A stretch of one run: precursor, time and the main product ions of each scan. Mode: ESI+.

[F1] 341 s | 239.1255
151.040 14
196.974 15
198.045 21
217.071 6
239.124 100

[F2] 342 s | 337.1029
89.062 59
99.083 70
101.103 82
124.937 72
151.115 61
169.091 63
173.085 84
194.114 52
224.154 63
227.156 56
229.080 49
235.092 82
237.010 65
239.797 20
241.024 35
241.113 42
245.115 70
254.925 66
288.930 34
289.099 25
295.075 73
295.187 65
297.066 34
301.091 66
302.079 33
303.050 56
312.691 16
319.104 32
319.282 61
327.173 49
333.783 33
335.135 61
337.101 100

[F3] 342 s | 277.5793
105.070 69
112.989 61
117.072 72
123.977 7
129.089 72
143.073 49
175.057 64
194.042 90
203.056 67
204.091 83
215.055 58
223.126 63
229.088 61
233.136 100
239.068 45
257.062 66
258.272 60
259.023 51
266.069 67
267.038 44
267.178 64
274.019 52

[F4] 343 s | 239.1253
107.090 5
141.979 7
145.025 7
163.030 7
165.098 7
168.182 4
195.124 14
217.039 8
217.077 5
218.071 5
223.046 9
223.138 6
239.124 100

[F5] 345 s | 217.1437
89.055 36
104.002 27
107.066 29
119.081 28
125.093 27
143.068 100
143.089 22
144.076 23
147.110 22

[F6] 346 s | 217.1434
89.066 78
89.086 18
102.075 80
122.031 65
135.054 96
135.109 15
143.070 92
144.073 58
173.038 81
173.106 20
184.050 100
193.066 93
194.985 45
195.140 20
215.175 43

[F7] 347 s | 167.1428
82.025 31
85.065 41
109.002 33
109.100 29
121.024 39
121.110 27
126.100 29
131.007 20
149.134 54
149.157 28
151.007 48
151.047 13
167.146 100

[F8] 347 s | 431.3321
111.117 34
119.088 28
203.087 29
205.129 27
207.141 23
215.983 25
216.164 36
221.993 22
224.003 19
224.867 18
226.949 32
227.163 100
228.166 46
230.231 15
245.112 35
248.100 20
283.197 29
285.047 27
297.110 16
301.019 27
303.044 28
320.025 17
321.054 17
332.191 10
346.080 26
354.215 22
359.111 24
371.164 27
375.111 13
386.067 17
388.266 22
390.132 20
396.991 16
413.251 10
415.205 24
429.331 23

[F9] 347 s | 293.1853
83.092 100
97.103 90
107.068 99
111.115 45
133.138 75
139.148 66
160.056 55
161.066 82
161.097 62
180.983 77
238.119 65
250.951 55
251.067 48
252.074 58
253.094 75
260.883 20
270.065 85
273.138 75
274.026 77
275.258 93

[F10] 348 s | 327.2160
113.131 10
121.099 11
143.999 11
161.092 10
162.097 11
179.068 10
199.177 14
216.100 13
223.129 4
227.177 8
236.114 14
236.931 13
241.098 7
242.019 11
277.135 10
285.279 11
286.283 8
297.028 3
324.755 4
325.145 12
325.199 11
325.244 11
327.213 100

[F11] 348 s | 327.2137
124.033 14
125.026 12
155.988 11
167.017 18
192.950 14
226.147 16
229.090 7
236.105 11
261.130 8
267.032 10
278.035 9
285.285 19
287.024 5
289.139 18
303.061 11
303.110 11
304.301 11
308.156 17
309.067 17
316.348 11
322.341 6
323.791 3
325.234 7
325.292 7
327.219 100

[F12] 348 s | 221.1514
93.055 16
148.004 7
175.126 14
205.186 15
207.035 18
221.148 100

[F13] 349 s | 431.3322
80.950 33
143.099 29
181.157 31
199.182 19
224.149 49
226.096 34
227.159 100
228.164 49
229.093 42
229.174 29
230.090 32
232.090 30
236.191 16
240.999 36
243.112 33
245.171 37
249.100 34
249.134 29
266.058 42
303.054 21
320.904 18
322.066 31
360.136 32
371.148 36
372.245 28
373.212 26
396.207 20
397.288 28
398.243 25
415.975 31
429.269 42

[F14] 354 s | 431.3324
118.869 21
227.160 100
228.163 20
229.093 27
229.156 14
229.818 9
247.096 5
249.153 21
251.162 18
265.070 25
267.032 19
279.134 18
281.141 20
286.048 19
303.058 16
314.216 12
331.217 12
385.181 16
429.141 21

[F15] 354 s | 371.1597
105.074 29
120.917 25
125.095 24
125.111 15
139.136 35
151.015 17
168.032 27
168.054 40
224.935 10
227.162 38
235.840 19
240.975 30
246.243 35
255.923 16
267.003 22
294.123 25
304.066 33
312.189 33
314.181 15
321.076 40
324.325 33
328.127 19
331.163 33
337.104 17
353.120 34
355.305 27
356.836 7
367.241 12
369.253 21
371.161 100

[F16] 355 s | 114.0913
112.538 17
114.094 100

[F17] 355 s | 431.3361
80.946 21
133.068 17
201.862 16
207.142 23
227.163 100
227.255 9
227.816 10
228.159 14
229.093 15
229.770 9
236.099 17
247.099 28
254.986 17
257.057 16
257.889 19
285.289 14
287.341 14
301.016 19
302.173 11
344.079 20
371.163 12
387.096 18
387.158 5
413.159 25
429.097 16

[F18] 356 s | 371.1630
168.041 14
173.072 19
182.986 19
194.988 17
227.168 25
230.144 22
232.160 14
285.042 12
286.294 6
288.927 21
297.142 20
329.212 13
331.040 13
333.014 22
347.194 6
349.064 18
355.122 33
356.115 15
369.286 19
371.164 100

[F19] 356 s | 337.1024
120.032 3
133.090 24
151.096 66
182.951 27
227.147 13
231.951 30
236.109 65
245.109 28
271.148 23
275.252 24
280.115 27
287.082 15
295.157 20
297.114 22
299.112 24
302.004 28
308.219 31
315.130 20
319.091 24
319.183 15
320.097 16
335.165 22
337.103 100

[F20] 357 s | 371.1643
82.023 36
151.011 28
168.038 60
177.057 22
201.193 40
206.947 18
222.047 20
227.166 38
243.062 20
245.050 24
245.081 18
259.910 22
261.123 43
268.276 37
269.268 21
274.029 8
299.084 6
303.042 26
308.159 35
311.098 20
317.052 16
320.683 15
321.756 15
322.013 10
324.998 31
333.253 37
355.106 15
359.179 35
369.225 27
369.282 17
371.160 100

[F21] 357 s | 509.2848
87.077 14
101.074 12
132.982 12
168.105 11
169.086 14
209.816 14
227.161 100
228.165 13
229.749 12
230.105 10
274.009 16
285.037 8
297.124 15
304.218 9
307.085 34
308.163 9
325.278 12
343.010 14
364.089 13
370.119 12
371.146 14
371.237 8
379.061 10
379.150 8
380.347 10
387.205 11
405.132 12
420.178 14
449.326 15
483.185 14
485.215 9
493.840 8
498.934 7
500.547 9
507.505 11

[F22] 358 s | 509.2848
157.888 11
162.913 14
193.212 5
227.123 13
227.161 100
228.163 10
229.177 10
229.933 4
258.994 10
273.072 8
305.106 11
307.096 6
307.193 8
308.096 9
315.206 5
319.012 9
321.068 8
324.099 6
324.138 11
371.171 8
372.158 10
381.048 5
383.158 7
391.264 6
401.156 7
427.282 14
441.505 10
457.151 7
469.173 6
491.673 7
497.784 10
499.671 13
507.133 9

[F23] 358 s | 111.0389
87.003 67
88.016 68
99.019 100

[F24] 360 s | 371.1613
151.010 64
168.034 71
186.051 75
227.165 49
236.099 92
245.140 49
245.221 10
253.220 59
262.100 39
268.264 100
274.243 45
279.230 55
285.046 68
295.204 45
303.064 49
310.260 8
324.317 36
328.109 28
329.049 38
329.186 32
331.224 48
347.197 64
362.096 60

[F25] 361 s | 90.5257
88.024 100
88.227 24

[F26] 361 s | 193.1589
93.066 51
97.065 41
107.088 56
112.087 50
119.086 48
120.042 50
123.124 43
133.106 49
135.044 47
149.133 31
170.051 39
171.085 40
175.145 84
182.094 52
193.162 100

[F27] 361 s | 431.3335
103.054 12
185.011 10
227.161 100
228.103 5
228.163 13
228.187 11
229.116 8
229.213 14
231.049 4
231.152 8
247.095 11
249.099 10
261.043 9
261.223 8
273.943 7
297.076 12
302.967 5
332.129 11
371.160 20
372.156 11
395.186 13
405.848 12
429.104 5

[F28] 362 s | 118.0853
102.103 12
118.086 100

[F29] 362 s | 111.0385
87.004 78
88.024 29
89.009 38
99.012 100
100.132 28

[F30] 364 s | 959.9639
154.094 21
227.157 19
261.139 24
272.324 37
284.842 16
301.889 22
324.271 20
332.934 23
372.164 16
379.126 22
471.178 23
529.302 31
572.111 24
573.267 17
592.213 21
598.952 16
602.016 16
630.604 27
641.101 23
681.057 23
707.075 18
713.315 20
722.151 18
727.316 23
729.301 16
799.997 22
845.150 25
879.362 20
904.415 30
914.956 21
923.237 19
924.500 19
927.077 16
927.343 17
955.418 19
959.965 100

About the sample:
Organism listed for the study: Homo sapiens
MS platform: maXis
Method: UPLC-Q-TOF maXis positive mode
Material: personal beauty product
Dataset: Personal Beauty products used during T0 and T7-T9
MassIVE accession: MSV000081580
